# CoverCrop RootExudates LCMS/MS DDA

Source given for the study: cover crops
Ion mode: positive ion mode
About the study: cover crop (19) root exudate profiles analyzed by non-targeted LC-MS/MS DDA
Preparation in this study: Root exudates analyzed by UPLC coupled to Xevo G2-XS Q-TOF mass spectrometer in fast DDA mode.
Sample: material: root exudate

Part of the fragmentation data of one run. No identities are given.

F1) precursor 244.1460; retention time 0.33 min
60.056:23 70.066:56 71.071:12 110.963:9 112.086:8 112.091:15 116.070:100 130.094:7 130.099:10 140.976:7 158.089:15 158.098:13 175.118:15 175.128:11

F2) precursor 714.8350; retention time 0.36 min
198.947:36 214.918:18 312.921:36 313.933:36 314.913:28 314.932:14 443.885:15 466.885:23 468.892:16 558.859:15 582.858:16 622.822:24 622.850:100 623.844:52

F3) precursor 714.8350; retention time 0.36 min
198.940:17 199.946:16 200.935:21 312.926:100 313.923:31 314.916:35 314.933:14 458.855:13 582.865:15 583.871:20 590.857:14 622.839:91 623.844:79 670.850:13

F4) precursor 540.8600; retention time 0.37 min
198.942:29 214.915:27 312.921:100 313.918:20 328.894:18 328.906:12 338.931:17 339.923:19 340.918:14 344.875:28 427.906:10 453.910:48 454.907:15 458.853:18

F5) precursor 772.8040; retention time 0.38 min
214.910:16 344.878:100 398.921:8 450.933:12 555.802:8 559.885:12 581.871:10 604.858:10 612.805:26 613.823:14 620.867:9 645.874:11 658.872:9 691.832:9

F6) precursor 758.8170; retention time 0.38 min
214.918:53 328.902:100 329.901:28 330.897:11 330.911:16 344.880:19 458.869:22 466.896:18 474.825:18 588.826:25 598.831:44 599.834:13 607.879:12 647.645:11

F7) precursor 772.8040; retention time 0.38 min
214.924:17 328.901:18 344.874:100 458.857:11 460.862:15 524.919:21 542.885:17 612.799:18 612.817:40 613.816:22 673.852:10 702.779:11 711.841:11 713.821:17

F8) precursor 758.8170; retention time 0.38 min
214.920:57 214.929:23 312.917:20 328.900:100 328.914:31 329.896:16 330.897:17 582.856:22 598.837:25 599.830:18 636.843:20 694.843:20 699.833:17 712.819:20

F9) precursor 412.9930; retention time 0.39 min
170.941:3 198.943:9 199.949:3 214.918:17 231.129:3 236.008:3 251.001:3 262.863:4 269.056:4 281.029:29 282.033:7 283.064:2 299.041:100 300.043:7

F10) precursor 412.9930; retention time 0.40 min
198.940:22 199.947:11 214.843:21 214.921:23 235.043:12 236.045:11 262.011:13 281.028:40 281.042:22 299.044:100 300.036:11 300.052:13 307.105:11 367.141:29

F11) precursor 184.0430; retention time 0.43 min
71.077:18 71.085:8 80.976:3 84.961:5 86.096:49 98.983:45 98.992:12 104.113:5 125.002:100 166.063:30

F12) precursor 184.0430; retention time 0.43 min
60.088:9 71.068:6 71.076:23 72.082:9 80.975:20 86.093:13 86.098:31 98.984:100 98.994:16 109.083:7 124.999:87 125.007:21 126.008:4 127.001:5

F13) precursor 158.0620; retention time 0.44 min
68.053:4 70.064:100 70.071:22 71.050:10 78.034:6 85.079:10 85.088:12 95.062:5 96.072:5 112.087:36 112.092:14 113.098:6 116.074:4 116.080:10

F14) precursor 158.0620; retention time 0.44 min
68.053:4 70.065:100 70.073:22 71.046:3 78.034:3 93.047:4 95.064:4 97.079:4 99.050:7 112.084:13 112.091:19 113.073:4 113.089:3 113.101:4

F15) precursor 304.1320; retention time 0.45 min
70.065:44 104.110:46 112.095:34 114.098:15 114.107:19 116.068:22 116.075:38 130.099:41 137.108:25 142.064:17 158.090:27 175.120:100 182.087:14 183.110:20

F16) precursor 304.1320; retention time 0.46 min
70.065:80 72.082:36 112.088:48 114.103:54 115.085:42 116.074:100 130.050:41 130.096:39 137.107:52 158.096:100 175.122:84 183.114:51 225.094:31 233.166:43

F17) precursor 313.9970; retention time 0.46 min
112.080:12 123.096:13 124.045:14 136.013:22 136.019:26 148.072:10 152.039:12 152.050:22 152.058:15 153.042:100 193.063:9 195.055:38 238.073:10 249.075:10

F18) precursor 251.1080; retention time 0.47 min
84.045:8 84.081:3 85.029:17 95.014:2 102.057:5 113.025:2 121.087:1 122.097:100 123.099:2 130.050:35 162.095:2 191.122:1 192.100:4 234.113:2

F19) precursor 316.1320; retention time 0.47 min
70.066:66 84.080:42 84.087:9 112.085:14 112.093:11 114.102:8 116.071:38 126.106:6 130.097:18 130.104:7 143.132:6 153.044:5 158.093:35 175.119:100

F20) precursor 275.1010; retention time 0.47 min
70.065:87 84.047:82 100.041:33 101.023:22 112.088:31 115.086:35 116.075:25 130.052:100 130.105:40 152.070:57 152.082:25 168.071:22 175.125:34 198.079:39

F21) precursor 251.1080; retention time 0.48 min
84.045:5 84.083:3 85.030:22 95.014:3 102.054:5 113.023:1 122.097:100 123.094:1 123.103:6 130.050:41 131.055:2 162.093:2 192.101:3 192.116:2

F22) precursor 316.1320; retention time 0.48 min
60.057:6 70.066:87 84.081:43 112.086:20 114.104:6 115.090:6 116.073:35 130.051:10 130.087:7 130.099:29 143.124:6 158.095:36 175.119:100 176.125:8

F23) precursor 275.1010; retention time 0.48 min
70.066:100 70.071:35 84.043:49 84.051:64 112.088:59 116.073:66 130.046:50 130.054:43 130.103:74 140.084:40 152.072:42 158.088:28 158.098:40 170.089:29

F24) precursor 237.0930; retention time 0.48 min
108.083:18 122.096:99 122.104:18 131.069:14 146.060:15 146.098:28 148.113:73 158.097:26 174.092:28 175.124:25 191.119:100 192.096:32 192.110:16 219.115:17

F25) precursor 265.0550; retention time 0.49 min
73.031:26 84.045:33 115.041:4 119.016:100 122.100:4 130.048:6 130.056:7 136.113:5 153.065:4 161.082:5 162.093:8 174.093:4 191.995:6 248.131:5

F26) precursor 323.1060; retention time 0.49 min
70.066:55 112.087:34 116.068:42 116.075:35 130.095:26 130.103:15 148.039:13 149.021:51 149.029:30 158.092:44 160.040:14 175.118:100 175.126:35 200.072:23

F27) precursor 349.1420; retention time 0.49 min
70.066:35 95.062:27 112.087:23 156.040:24 158.093:37 159.046:40 169.024:22 175.120:100 200.009:33 200.159:32 215.031:39 228.136:34 260.098:19 290.122:21

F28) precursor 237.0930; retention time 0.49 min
108.078:9 122.096:100 131.078:21 146.092:9 148.113:47 158.099:14 174.093:15 175.124:15 176.119:9 191.118:68 192.104:35 192.119:12 219.114:13 220.099:9

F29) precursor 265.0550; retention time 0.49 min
73.027:14 84.046:55 95.065:8 119.016:100 119.024:19 130.052:10 136.112:14 138.112:7 150.088:7 176.097:9 177.111:9 206.121:8 207.114:10 247.187:7

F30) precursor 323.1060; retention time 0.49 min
60.056:8 70.065:39 70.073:7 112.087:19 114.103:7 116.071:57 130.095:18 130.102:22 148.039:5 149.024:57 158.092:32 160.040:5 175.120:100 200.069:9

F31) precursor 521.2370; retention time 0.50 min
152.076:7 157.103:10 157.113:36 170.086:9 173.140:7 177.058:28 178.058:6 206.091:6 324.180:11 325.109:7 365.680:5 503.182:6 503.248:100 504.254:14

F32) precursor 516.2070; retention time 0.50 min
70.071:9 112.076:36 140.071:100 157.098:45 240.139:5 268.120:23 268.132:27 268.144:14 318.127:5 369.179:11 453.212:6 457.115:7 481.197:23 498.223:18

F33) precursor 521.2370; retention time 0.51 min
156.113:7 157.102:8 157.110:34 172.130:10 177.051:14 177.061:11 179.069:8 324.184:17 438.215:12 439.210:13 473.243:8 503.252:100 504.244:21 504.269:26

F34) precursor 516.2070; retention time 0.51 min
70.072:7 112.076:53 140.071:100 157.096:48 240.138:16 249.113:10 268.128:37 268.139:9 351.167:9 359.160:7 369.187:10 481.187:8 481.207:6 498.222:24

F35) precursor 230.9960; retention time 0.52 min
81.074:17 85.029:15 126.097:15 130.027:39 130.035:49 140.110:14 144.044:16 147.050:9 148.033:14 148.042:11 160.047:11 171.092:9 186.055:100 214.145:9

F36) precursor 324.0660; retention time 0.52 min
86.096:100 86.103:42 87.103:18 109.080:11 112.095:14 116.073:12 130.051:15 132.102:67 149.017:10 149.024:23 150.027:23 154.966:13 158.089:15 176.122:24

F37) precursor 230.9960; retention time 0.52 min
81.071:13 94.066:10 103.052:11 114.060:14 130.029:100 130.039:16 130.068:11 147.045:12 148.046:54 150.097:10 168.099:17 186.052:19 186.061:80 204.037:10

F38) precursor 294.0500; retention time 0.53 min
118.012:5 130.032:8 133.041:5 144.045:4 174.053:16 174.064:20 175.059:7 186.057:100 187.058:6 204.031:5 212.132:5 230.134:5 232.065:5 232.075:5

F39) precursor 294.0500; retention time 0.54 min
112.040:5 130.027:11 132.026:4 143.058:7 160.045:4 162.007:8 174.056:26 175.061:4 186.059:100 204.027:5 212.145:4 232.055:4 232.070:9 237.098:4

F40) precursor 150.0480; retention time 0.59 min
61.013:19 68.050:12 92.021:27 95.042:32 106.042:12 107.038:12 108.052:17 109.052:18 119.036:100 121.058:12 122.060:13 123.071:12 133.053:61 135.056:24

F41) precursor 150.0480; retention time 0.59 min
56.057:19 68.982:35 92.027:19 94.041:66 108.052:22 109.053:100 110.056:25 117.051:15 119.034:86 123.063:28 132.027:21 133.050:98 133.058:38 135.055:52

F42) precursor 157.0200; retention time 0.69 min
65.042:14 70.066:12 72.987:9 73.013:10 83.013:27 85.030:14 85.037:16 94.061:10 109.032:10 109.082:63 110.083:16 111.042:100 112.045:12 128.064:8

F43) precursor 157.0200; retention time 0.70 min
55.060:11 70.063:8 83.016:9 85.027:10 85.033:9 85.084:7 97.085:7 104.044:8 109.028:8 109.079:32 111.044:100 111.076:11 112.056:8 139.084:9

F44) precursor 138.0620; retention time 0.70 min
91.057:22 93.037:15 94.066:22 94.073:16 95.044:47 109.076:13 110.038:24 120.039:100 120.048:33 120.086:14 121.078:27 121.088:13 121.095:16 138.059:13

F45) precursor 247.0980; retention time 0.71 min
55.054:11 72.081:100 84.044:35 84.049:23 84.082:17 102.053:11 103.063:5 116.072:6 124.080:6 124.086:6 130.051:41 138.056:12 148.061:10 156.102:6

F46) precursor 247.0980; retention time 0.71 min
67.987:10 70.065:10 72.082:100 84.044:53 84.050:41 86.993:14 95.069:8 101.022:12 102.058:20 130.049:46 130.058:19 136.039:15 138.059:38 148.064:28

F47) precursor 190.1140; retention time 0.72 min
55.055:4 67.987:4 69.035:5 69.069:5 89.040:6 110.023:7 113.059:100 113.066:65 114.061:4 117.050:7 121.993:5 131.067:4 131.076:21 188.064:4

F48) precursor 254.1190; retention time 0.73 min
94.074:9 97.933:5 110.069:61 110.075:100 111.072:6 111.081:7 120.048:5 121.996:10 140.008:10 151.039:5 156.075:9 181.036:8 195.061:5 238.111:7

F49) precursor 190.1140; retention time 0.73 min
79.055:6 84.048:7 100.048:6 110.021:5 113.061:100 114.060:7 121.995:6 122.099:13 131.070:40 144.097:5 146.076:5 148.054:5 148.117:8 176.057:6

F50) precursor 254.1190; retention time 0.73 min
83.062:9 84.967:10 93.050:14 104.047:4 110.072:100 110.078:40 111.072:7 121.991:6 136.079:5 140.006:20 151.043:24 154.016:5 156.080:13 168.006:6

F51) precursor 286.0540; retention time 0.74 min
70.069:13 84.044:5 84.083:8 94.075:7 108.045:5 110.975:5 112.074:15 112.082:11 155.975:6 172.065:5 184.066:5 213.069:11 222.068:33 240.078:100

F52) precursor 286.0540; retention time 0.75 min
70.065:5 70.074:5 110.076:8 112.073:7 112.083:5 142.087:5 178.986:4 213.069:7 222.068:35 223.064:7 240.079:100 240.108:6 241.080:17 241.088:6

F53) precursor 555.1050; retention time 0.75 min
231.030:2 239.109:2 251.038:2 269.044:5 297.038:100 297.050:42 298.048:13 304.126:2 318.941:6 364.145:2 366.994:2 381.002:3 427.076:2 452.149:5

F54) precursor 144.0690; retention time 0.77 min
68.050:5 70.064:5 70.071:12 74.996:7 75.987:11 81.074:4 84.083:100 85.081:5 91.055:7 99.068:5 100.021:5 142.065:5

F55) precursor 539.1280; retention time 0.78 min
176.119:5 207.081:13 235.058:25 236.055:9 281.062:100 282.066:28 282.076:7 346.013:5 410.104:61 410.121:15 411.091:5 411.109:10 411.124:6 439.460:7

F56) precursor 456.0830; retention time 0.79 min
152.016:11 152.029:7 170.031:23 189.054:15 198.028:43 235.060:100 236.058:10 236.070:7 281.060:49 281.073:17 282.057:9 282.068:12 327.060:8 327.073:6

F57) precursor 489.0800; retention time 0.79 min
213.004:11 219.090:10 223.119:8 231.018:100 270.002:7 284.007:54 284.029:26 288.908:7 313.005:11 313.019:18 355.072:8 355.984:19 381.070:8 471.072:11

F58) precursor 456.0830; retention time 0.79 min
84.083:12 152.017:9 170.027:16 171.040:12 189.045:6 198.024:34 235.058:100 236.054:12 236.063:12 241.079:8 281.063:87 282.056:14 282.067:14 328.070:8

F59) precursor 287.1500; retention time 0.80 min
70.066:100 70.071:32 86.070:20 112.084:13 112.092:33 116.070:29 116.082:21 140.988:22 155.090:27 155.098:42 204.122:12 223.077:29 224.068:12 241.080:15

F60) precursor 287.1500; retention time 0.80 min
70.066:100 71.068:11 102.059:11 112.087:42 112.093:15 114.054:6 116.071:6 126.036:8 152.112:7 155.089:13 155.095:10 175.120:13 241.074:18 241.086:7

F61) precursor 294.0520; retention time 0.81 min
81.038:8 91.059:9 120.079:9 120.090:13 128.995:9 148.041:10 160.038:10 174.054:13 174.060:18 179.050:6 186.056:100 230.133:9 231.147:9 232.070:8

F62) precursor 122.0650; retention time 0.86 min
53.038:13 67.059:25 77.037:100 77.043:44 78.033:11 78.038:39 79.052:79 80.056:14 94.067:36 94.076:13 106.066:79 107.064:13 107.076:12 120.087:20

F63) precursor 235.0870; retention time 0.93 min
95.057:12 108.998:11 110.070:100 114.058:12 122.065:11 124.058:9 125.074:12 127.054:12 134.900:19 148.055:26 150.095:13 162.101:20 190.104:15 191.103:14

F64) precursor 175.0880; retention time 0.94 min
70.065:100 70.070:38 72.990:6 98.064:6 99.007:10 103.040:6 115.936:5 116.077:15 116.975:10 130.077:10 130.096:10 130.108:17 135.012:7 135.060:6

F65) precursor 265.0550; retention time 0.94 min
73.027:6 74.990:1 75.030:2 84.043:14 84.049:18 85.047:1 90.035:1 102.055:1 117.030:1 119.016:100 120.019:2 130.052:3 202.052:2 230.020:1

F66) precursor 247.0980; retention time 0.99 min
69.072:14 70.066:9 84.043:14 84.049:7 86.097:100 88.044:5 114.112:7 118.086:8 119.016:13 119.022:17 124.093:7 138.098:7 170.021:7 171.068:6

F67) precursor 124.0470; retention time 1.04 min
65.045:13 77.034:15 77.039:21 77.044:9 78.035:15 79.053:23 80.050:100 81.049:13 81.057:91 81.065:13 83.059:10 88.984:11 94.068:28 96.090:11

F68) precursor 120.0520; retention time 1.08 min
65.041:7 73.041:4 77.038:100 78.044:8 79.062:8 91.053:26 91.060:4 92.048:9 93.055:4 102.046:10 103.054:64 103.060:20 104.054:8 106.058:10

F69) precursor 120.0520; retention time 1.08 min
77.039:95 77.047:29 78.049:7 91.055:65 92.043:6 92.051:5 92.060:8 93.054:8 93.063:11 102.042:8 103.053:100 103.062:19 118.065:11 118.075:12

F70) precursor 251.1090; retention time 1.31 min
84.045:11 84.053:6 85.029:41 85.036:18 95.020:17 102.057:22 113.023:7 122.096:100 122.102:88 130.049:55 149.024:9 150.091:7 192.101:10 193.048:16

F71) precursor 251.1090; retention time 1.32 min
84.050:18 85.029:23 85.036:8 102.053:4 120.090:5 122.097:100 123.101:4 130.051:58 131.048:4 131.053:5 134.104:4 148.111:7 193.052:4 193.098:4

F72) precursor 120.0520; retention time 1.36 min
51.023:4 77.037:100 77.043:71 79.051:7 80.053:4 91.052:18 91.059:67 92.061:5 101.041:5 102.043:7 102.050:8 103.054:98 103.060:38 118.067:5

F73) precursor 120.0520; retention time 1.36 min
77.039:92 77.050:22 79.052:5 79.057:11 91.051:20 91.060:6 92.058:16 93.060:6 102.048:5 103.054:100 103.062:28 106.067:11 118.056:5 118.064:9

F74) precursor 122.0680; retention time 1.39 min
60.987:5 77.040:51 79.054:91 79.061:28 81.065:5 92.047:4 93.071:5 94.062:5 105.066:15 106.067:100 107.071:42 107.078:33 120.079:16 120.087:11

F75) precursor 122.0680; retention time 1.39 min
77.041:49 78.037:17 79.053:91 80.044:9 80.059:8 81.071:10 92.053:8 94.065:26 94.073:21 106.066:100 107.066:8 107.073:57 118.067:8 120.081:58

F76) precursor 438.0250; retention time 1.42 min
129.984:8 130.991:39 136.076:8 139.049:12 146.063:13 184.985:10 184.997:42 201.987:15 201.999:11 203.003:100 219.034:18 247.005:8 272.123:9 333.920:10

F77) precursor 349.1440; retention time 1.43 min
70.065:14 70.071:24 112.089:11 116.073:38 130.097:12 157.050:11 158.090:22 175.120:100 175.130:14 214.071:20 220.075:18 232.083:18 239.071:19 253.120:14

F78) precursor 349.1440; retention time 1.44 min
70.067:19 112.089:14 113.073:7 115.095:9 116.072:14 158.098:15 168.064:10 174.079:13 175.121:100 192.100:6 196.057:7 220.078:10 253.114:7 272.122:9

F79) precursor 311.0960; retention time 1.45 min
84.050:8 100.108:8 108.053:9 109.077:19 119.052:23 133.060:16 136.076:100 137.084:13 137.092:11 147.045:11 150.076:11 165.052:11 165.061:8 232.065:13

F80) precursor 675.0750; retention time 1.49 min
215.056:9 290.969:5 328.969:6 379.975:7 461.035:6 465.003:11 465.021:9 473.070:7 482.008:8 483.018:100 484.009:23 484.031:10 484.086:6 629.129:6

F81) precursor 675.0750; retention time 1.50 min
127.077:3 215.058:3 286.328:4 376.054:3 393.102:5 414.089:3 465.012:15 465.038:15 474.075:4 482.013:3 483.018:100 484.010:3 484.027:8 509.194:5

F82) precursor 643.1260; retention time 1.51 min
215.061:10 259.018:62 340.108:6 427.885:6 433.066:20 434.068:14 451.070:100 451.096:50 452.070:18 467.036:6 497.976:17 497.987:7 564.343:6 608.167:6

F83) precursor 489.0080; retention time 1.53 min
100.115:23 160.986:22 237.042:43 245.193:32 253.010:69 253.022:35 274.994:100 297.984:29 344.194:28 370.975:27 384.981:22 394.978:21 471.006:77 471.028:56

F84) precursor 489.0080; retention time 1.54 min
235.008:8 237.032:18 239.144:8 253.010:64 257.087:15 259.036:13 274.980:13 275.000:58 276.001:26 298.114:7 412.978:24 435.790:9 471.016:100 471.117:8

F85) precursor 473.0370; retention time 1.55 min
152.061:6 168.991:6 183.153:7 219.022:7 220.084:7 237.037:95 241.011:7 253.020:9 259.018:100 260.018:11 280.991:7 320.994:12 353.013:8 455.057:18

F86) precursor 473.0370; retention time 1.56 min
219.024:9 228.097:5 237.035:64 238.037:7 241.003:6 259.020:100 265.987:17 281.000:6 283.094:7 298.960:6 299.009:6 396.999:6 455.038:19 455.054:23

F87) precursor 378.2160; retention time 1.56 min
100.114:100 101.109:7 110.972:7 150.024:13 158.965:7 174.097:9 207.998:8 219.072:15 232.030:7 259.026:23 274.900:8 279.095:65 279.112:17 284.155:8

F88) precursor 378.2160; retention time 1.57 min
100.112:70 100.122:28 118.094:12 167.123:8 172.049:6 185.944:10 201.050:13 204.924:9 225.102:6 231.038:20 279.094:100 280.091:8 280.100:14 320.108:7

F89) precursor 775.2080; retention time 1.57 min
282.122:8 345.064:9 352.080:9 560.081:8 584.058:6 584.086:9 584.104:10 590.493:7 609.157:12 618.092:8 684.057:8 731.015:15 738.996:7 775.216:100

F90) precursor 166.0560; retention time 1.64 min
77.039:4 77.045:6 91.052:6 91.058:5 91.063:4 93.069:11 94.065:5 103.053:87 103.059:27 104.057:7 104.067:5 120.082:100 121.079:7 121.094:6

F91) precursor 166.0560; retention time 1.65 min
77.038:15 84.960:3 91.052:9 91.059:11 93.068:7 93.074:15 94.070:2 103.055:100 104.053:3 104.059:8 118.068:4 120.081:81 121.083:6 121.090:2
